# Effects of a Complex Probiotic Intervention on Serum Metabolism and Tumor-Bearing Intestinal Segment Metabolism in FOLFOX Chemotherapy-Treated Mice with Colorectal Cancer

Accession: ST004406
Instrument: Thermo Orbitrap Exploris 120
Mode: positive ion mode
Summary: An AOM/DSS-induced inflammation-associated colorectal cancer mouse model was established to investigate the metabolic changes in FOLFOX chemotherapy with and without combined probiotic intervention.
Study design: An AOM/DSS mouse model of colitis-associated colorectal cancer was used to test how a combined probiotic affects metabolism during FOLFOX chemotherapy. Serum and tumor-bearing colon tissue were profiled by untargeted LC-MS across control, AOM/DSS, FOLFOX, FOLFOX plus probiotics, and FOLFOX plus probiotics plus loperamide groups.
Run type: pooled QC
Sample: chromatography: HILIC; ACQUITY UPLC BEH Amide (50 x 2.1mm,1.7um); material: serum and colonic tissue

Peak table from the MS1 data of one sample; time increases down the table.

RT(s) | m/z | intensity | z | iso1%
90 | 791.606 | 1.9e5 | 1 | 51
90 | 88.050 | 1.3e5 | - | -
91 | 90.521 | 8.0e5 | - | -
91 | 176.078 | 3.3e5 | - | -
91 | 203.015 | 3.0e5 | - | -
91 | 181.033 | 2.1e5 | - | -
91 | 218.989 | 1.1e5 | - | -
91 | 90.410 | 1.7e6 | - | -
91 | 131.056 | 1.2e5 | - | -
91 | 205.086 | 1.2e5 | - | -
91 | 99.019 | 9.7e4 | - | -
91 | 852.643 | 9.2e4 | - | -
91 | 792.087 | 8.3e4 | - | -
91 | 141.066 | 8.1e4 | - | -
92 | 166.072 | 1.8e6 | 1 | 7
92 | 116.045 | 1.3e6 | - | -
92 | 90.186 | 8.3e5 | - | -
92 | 422.326 | 5.4e5 | 1 | 35
92 | 793.621 | 4.1e5 | 1 | 47
92 | 412.342 | 1.9e5 | - | -
92 | 825.683 | 1.7e5 | 1 | 57
92 | 277.216 | 1.3e5 | - | -
92 | 438.378 | 9.7e4 | - | -
92 | 105.090 | 7.6e4 | - | -
92 | 147.055 | 7.4e4 | - | -
93 | 809.650 | 3.4e6 | - | -
93 | 779.605 | 5.8e5 | 1 | 46
93 | 116.107 | 4.3e5 | - | -
93 | 803.690 | 2.0e5 | - | -
93 | 821.651 | 1.3e5 | - | -
93 | 228.196 | 8.9e4 | - | -
93 | 295.226 | 7.4e4 | - | -
93 | 835.665 | 9.4e5 | 1 | 50
93 | 908.743 | 1.5e5 | - | -
93 | 814.606 | 1.1e5 | - | -
93 | 87.055 | 9.2e4 | - | -
94 | 271.092 | 5.7e5 | - | -
94 | 827.701 | 3.9e5 | 1 | 61
94 | 685.204 | 2.5e5 | - | -
94 | 155.054 | 2.0e5 | - | -
94 | 1038.076 | 1.0e5 | - | -
94 | 720.609 | 1.0e5 | - | -
94 | 554.556 | 1.0e5 | - | -
94 | 126.066 | 8.6e4 | - | -
94 | 829.677 | 8.3e4 | - | -
94 | 452.394 | 7.0e4 | - | -
94 | 101.071 | 6.9e4 | - | -
95 | 398.326 | 3.5e6 | 1 | 28
95 | 90.410 | 2.0e6 | - | -
95 | 90.521 | 1.0e6 | - | -
95 | 90.186 | 9.3e5 | - | -
95 | 90.297 | 4.4e5 | - | -
95 | 90.633 | 2.2e5 | - | -
95 | 90.066 | 2.0e5 | - | -
95 | 1086.086 | 1.3e5 | - | -
95 | 291.999 | 9.8e4 | - | -
95 | 1088.746 | 9.0e4 | - | -
95 | 88.964 | 7.8e4 | - | -
95 | 121.032 | 7.3e4 | - | -
95 | 801.682 | 1.7e6 | - | -
95 | 133.072 | 9.6e5 | - | -
95 | 88.852 | 1.7e5 | - | -
95 | 910.071 | 1.2e5 | - | -
95 | 907.411 | 8.9e4 | - | -
95 | 78.622 | 8.0e4 | - | -
95 | 346.999 | 7.9e4 | - | -
95 | 89.962 | 6.8e4 | - | -
96 | 394.295 | 8.5e5 | 1 | 27
96 | 781.620 | 8.0e5 | 1 | 48
96 | 798.655 | 3.1e5 | - | -
96 | 87.295 | 2.9e5 | - | -
96 | 851.638 | 1.6e5 | - | -
96 | 87.407 | 1.5e5 | - | -
96 | 910.739 | 1.2e5 | - | -
96 | 87.519 | 1.1e5 | - | -
96 | 558.051 | 9.0e4 | - | -
96 | 849.624 | 8.3e4 | - | -
97 | 396.310 | 1.5e6 | 1 | 25
97 | 78.175 | 7.4e5 | - | -
97 | 386.326 | 2.5e5 | - | -
97 | 384.310 | 1.2e5 | - | -
97 | 1087.417 | 1.0e5 | - | -
97 | 87.071 | 9.0e4 | - | -
97 | 288.005 | 8.2e4 | - | -
97 | 102.128 | 2.8e6 | - | -
97 | 713.132 | 1.0e5 | - | -
97 | 818.073 | 7.8e4 | - | -
98 | 130.065 | 5.1e5 | - | -
98 | 1114.089 | 1.2e5 | - | -
98 | 553.558 | 1.1e5 | - | -
98 | 440.336 | 1.0e5 | - | -
98 | 978.748 | 9.4e4 | - | -
98 | 391.284 | 8.7e4 | - | -
99 | 78.287 | 8.9e5 | - | -
99 | 180.088 | 1.2e5 | - | -
99 | 74.060 | 9.8e4 | - | -
99 | 179.064 | 8.1e4 | - | -
99 | 724.013 | 8.0e4 | - | -
100 | 130.050 | 3.5e5 | - | -
100 | 102.055 | 2.1e5 | - | -
100 | 88.112 | 1.4e5 | - | -
101 | 208.097 | 1.8e6 | - | -
101 | 240.071 | 1.1e6 | - | -
101 | 168.032 | 5.9e5 | - | -
101 | 126.022 | 5.3e5 | - | -
101 | 166.086 | 4.9e5 | - | -
101 | 139.050 | 4.8e5 | - | -
101 | 114.055 | 2.0e5 | - | -
101 | 302.088 | 1.8e5 | - | -
101 | 81.401 | 2.2e6 | - | -
101 | 79.452 | 1.5e6 | - | -
101 | 395.047 | 1.4e6 | - | -
101 | 733.993 | 1.3e6 | - | -
101 | 503.050 | 1.1e6 | - | -
101 | 99.092 | 4.8e5 | - | -
101 | 128.070 | 4.3e5 | - | -
101 | 720.019 | 3.9e5 | - | -
101 | 151.061 | 3.2e5 | - | -
101 | 183.034 | 3.1e5 | - | -
101 | 84.181 | 3.0e5 | - | -
101 | 144.065 | 2.5e5 | - | -
101 | 181.999 | 2.2e5 | - | -
102 | 755.605 | 3.5e6 | 1 | 41
102 | 783.637 | 2.9e6 | 1 | 50
102 | 786.600 | 2.8e6 | 1 | 46
102 | 743.605 | 2.0e6 | 1 | 36
102 | 81.066 | 1.7e6 | - | -
102 | 118.032 | 1.3e6 | - | -
102 | 159.076 | 1.2e6 | - | -
102 | 810.602 | 1.2e6 | 1 | 37
102 | 112.050 | 1.1e6 | - | -
102 | 751.575 | 1.1e6 | 1 | 41
102 | 784.585 | 1.0e6 | 1 | 50
102 | 773.651 | 9.5e5 | 1 | 39
102 | 173.071 | 8.9e5 | - | -
102 | 166.072 | 8.6e5 | - | -
102 | 802.685 | 8.5e5 | - | -
102 | 737.990 | 7.2e5 | - | -
102 | 771.638 | 7.0e5 | - | -
102 | 797.653 | 6.4e5 | - | -
102 | 171.092 | 5.5e5 | - | -
102 | 358.295 | 5.3e5 | - | -
102 | 834.596 | 4.2e5 | - | -
102 | 264.107 | 4.0e5 | - | -
102 | 700.548 | 3.6e5 | - | -
102 | 118.086 | 3.6e5 | - | -
102 | 84.405 | 3.4e5 | - | -
102 | 80.842 | 3.3e5 | - | -
103 | 769.561 | 3.3e6 | 1 | 37
103 | 298.114 | 2.1e6 | - | -
103 | 715.575 | 2.0e6 | 1 | 44
103 | 760.583 | 1.9e6 | 1 | 48
103 | 782.567 | 1.3e6 | - | -
103 | 115.086 | 1.2e6 | - | -
103 | 726.056 | 9.5e5 | - | -
103 | 79.733 | 7.2e5 | - | -
103 | 767.541 | 7.1e5 | - | -
103 | 81.513 | 7.0e5 | - | -
103 | 83.060 | 6.9e5 | - | -
103 | 739.573 | 6.2e5 | - | -
103 | 1080.367 | 6.0e5 | - | -
103 | 708.594 | 5.9e5 | - | -
103 | 736.566 | 5.4e5 | - | -
103 | 808.583 | 5.4e5 | - | -
103 | 783.513 | 5.4e5 | - | -
103 | 80.729 | 5.2e5 | - | -
103 | 536.406 | 4.9e5 | - | -
103 | 274.274 | 4.2e5 | - | -
103 | 580.362 | 3.8e5 | - | -
103 | 596.368 | 3.3e5 | - | -
103 | 84.044 | 3.1e5 | - | -
103 | 191.081 | 2.1e5 | - | -
103 | 704.659 | 3.5e6 | - | -
103 | 722.546 | 3.1e6 | 2 | 65
103 | 704.642 | 1.9e6 | - | -
103 | 80.618 | 1.3e6 | - | -
103 | 1084.824 | 1.2e6 | 2 | 72
103 | 714.562 | 1.2e6 | - | -
103 | 126.066 | 1.1e6 | - | -
103 | 724.546 | 1.1e6 | - | -
103 | 82.393 | 1.0e6 | - | -
103 | 713.556 | 7.2e5 | - | -
103 | 392.279 | 4.8e5 | - | -
103 | 721.541 | 4.8e5 | - | -
103 | 82.504 | 4.2e5 | - | -
103 | 79.844 | 3.6e5 | - | -
103 | 281.149 | 3.0e5 | - | -
104 | 76.618 | 2.4e6 | - | -
104 | 1065.851 | 1.4e6 | 2 | 112
104 | 1076.840 | 1.1e6 | 2 | 77
104 | 777.494 | 1.0e6 | 1 | 38
104 | 1073.833 | 7.5e5 | 2 | 150
104 | 699.540 | 7.3e5 | - | -
104 | 550.329 | 6.9e5 | - | -
104 | 788.613 | 6.2e5 | - | -
104 | 570.457 | 3.1e5 | - | -
105 | 302.214 | 2.9e6 | 1 | 25
105 | 739.513 | 1.8e6 | 1 | 49
105 | 806.571 | 1.3e6 | - | -
105 | 155.174 | 9.9e5 | - | -
